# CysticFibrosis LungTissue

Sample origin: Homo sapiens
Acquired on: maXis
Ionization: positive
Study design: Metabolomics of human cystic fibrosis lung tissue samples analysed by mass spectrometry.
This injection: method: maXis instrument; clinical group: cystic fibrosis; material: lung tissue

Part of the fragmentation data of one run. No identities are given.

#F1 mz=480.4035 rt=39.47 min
Mass,I(rel)
91.050,833
95.082,1379
109.103,862
121.103,1063
246.851,962
247.126,876
254.868,862
315.717,1078
323.893,1006
339.291,1710
348.810,1034
421.334,991
436.717,819
480.406,9999

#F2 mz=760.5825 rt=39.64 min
Mass,I(rel)
184.074,9999
185.078,1550
562.374,517
610.704,547
757.567,409
758.570,2861
760.576,2444

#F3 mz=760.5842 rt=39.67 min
Mass,I(rel)
184.073,9999
185.072,1134
496.317,442
758.576,1560
760.582,1739

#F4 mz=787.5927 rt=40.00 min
Mass,I(rel)
146.980,537
184.074,9999
185.079,455
510.757,405
605.565,474
785.573,543
787.601,1157

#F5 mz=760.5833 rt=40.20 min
Mass,I(rel)
184.074,9999
185.076,1116
186.078,438
758.558,531
760.585,1054

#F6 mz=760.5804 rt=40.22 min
Mass,I(rel)
184.073,9999
185.074,413
758.573,1167
760.577,1398

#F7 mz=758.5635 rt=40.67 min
Mass,I(rel)
125.003,576
184.074,9999
185.077,1036
758.563,2157

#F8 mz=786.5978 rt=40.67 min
Mass,I(rel)
125.003,543
146.982,1902
184.074,9999
185.081,660
478.329,504
566.796,750
578.512,634
782.575,1462
783.557,1294
784.595,957
786.604,4772

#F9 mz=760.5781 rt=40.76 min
Mass,I(rel)
125.002,500
184.074,9999
185.078,970
758.565,1014
760.584,1914

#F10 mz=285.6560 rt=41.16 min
Mass,I(rel)
104.105,2793
125.003,2413
184.071,4826
192.958,5654
220.934,2035
225.893,1999
247.149,2069
248.922,2137
251.903,3034
260.917,9999
268.144,3586
270.952,2069
272.164,2207
277.155,5932

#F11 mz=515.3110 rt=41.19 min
Mass,I(rel)
104.106,3862
146.984,2035
268.145,1172
313.275,4550
314.266,1258
342.844,1155
355.418,1103
419.243,1172
431.180,1207
434.858,1069
459.250,7431
460.252,4087
488.216,1120
515.316,9999

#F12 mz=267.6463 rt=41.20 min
Mass,I(rel)
104.105,9999
112.988,8935
125.004,4638
136.935,4348
149.035,6523
158.038,2995
162.946,5942
184.073,6908
192.958,2995
228.979,3816
240.097,3479
244.932,3091
247.918,2849
259.137,3962

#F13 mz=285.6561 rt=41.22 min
Mass,I(rel)
104.105,6196
112.991,7250
125.000,5942
130.028,2473
136.929,5371
162.948,7270
180.956,2578
184.073,9999
192.958,3403
210.967,2389
233.895,2178
267.791,2558
268.150,7714
277.156,9618

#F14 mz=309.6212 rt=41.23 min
Mass,I(rel)
112.991,2369
162.948,1908
174.950,1321
184.072,4611
192.954,1739
224.094,1510
224.898,1341
258.809,1257
267.709,1865
268.147,4528
277.152,9999
286.151,1572
295.195,3020
298.068,1195

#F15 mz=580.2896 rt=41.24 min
Mass,I(rel)
104.107,9999
162.947,3525
180.957,1794
254.985,1230
268.021,1230
321.070,1551
336.124,1295
419.181,1230
431.192,1692
437.198,1538
449.200,2102
478.246,1961
534.275,1640
580.291,5219

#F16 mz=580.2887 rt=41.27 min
Mass,I(rel)
104.107,6533
162.947,4487
180.955,4592
192.959,1981
254.991,2008
313.217,2179
419.188,2888
431.182,3122
437.197,2741
449.193,2270
478.262,3017
534.279,1955
534.787,2047
580.289,9999

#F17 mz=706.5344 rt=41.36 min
Mass,I(rel)
124.999,693
184.074,9999
185.076,608
706.531,1715

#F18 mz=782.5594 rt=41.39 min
Mass,I(rel)
104.105,936
118.026,476
146.983,2207
154.104,476
184.074,9999
185.076,421
239.236,632
437.200,889
577.514,546
597.489,811
599.468,437
721.483,577
779.534,530
780.547,1794

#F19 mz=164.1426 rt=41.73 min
Mass,I(rel)
97.958,855
106.903,624
125.985,705
133.978,732
134.095,3581
135.103,1221
136.116,841
143.995,1194
148.111,1262
149.122,1438
152.971,828
162.105,679
162.128,597
164.143,9999

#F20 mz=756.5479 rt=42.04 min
Mass,I(rel)
184.074,9999
185.073,577

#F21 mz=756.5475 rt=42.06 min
Mass,I(rel)
184.073,9999
185.075,785

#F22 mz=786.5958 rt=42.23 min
Mass,I(rel)
184.075,9999
185.072,1048
782.569,443
783.565,1533
784.602,886
786.597,2820

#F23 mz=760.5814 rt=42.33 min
Mass,I(rel)
124.999,756
184.074,9999
185.078,1105
756.553,643
758.561,2842
760.590,3972

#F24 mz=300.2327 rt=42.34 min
Mass,I(rel)
104.108,612
159.071,2290
160.074,695
164.958,756
167.907,684
172.076,2805
185.074,1151
192.958,600
194.909,576
224.926,684
261.161,695
272.338,707
298.218,1606
300.233,9999

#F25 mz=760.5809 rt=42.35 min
Mass,I(rel)
184.073,9999
185.077,881
758.566,1493
760.575,3108

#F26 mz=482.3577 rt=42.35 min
Mass,I(rel)
104.106,2793
124.930,744
125.000,1183
166.068,1048
181.025,500
184.077,2597
339.281,549
339.296,500
370.907,756
421.212,829
431.725,707
436.822,488
480.321,1219
482.359,9999

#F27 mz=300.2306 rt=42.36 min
Mass,I(rel)
118.924,521
156.002,488
159.070,1119
172.079,715
203.014,572
212.918,463
214.064,521
248.943,471
269.892,521
270.169,681
281.155,446
290.153,580
298.217,1295
300.233,9999

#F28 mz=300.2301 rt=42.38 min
Mass,I(rel)
159.069,1968
160.071,485
172.079,1289
184.071,706
194.910,1156
230.933,477
236.102,591
270.168,424
276.945,432
280.725,521
281.157,785
290.157,432
298.209,892
300.233,9999

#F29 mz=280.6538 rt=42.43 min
Mass,I(rel)
104.107,4245
112.992,3112
118.924,2641
131.003,2737
136.933,9999
154.943,3144
162.945,3300
166.060,2893
184.073,8866
210.964,2893
239.128,4277
261.159,4057
270.168,5092
272.147,2514

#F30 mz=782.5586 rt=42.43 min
Mass,I(rel)
146.981,1145
184.073,9999
185.075,1243
265.250,524
577.378,536
597.459,487
599.500,2131
677.065,718
778.550,840
780.559,2107
782.563,2375
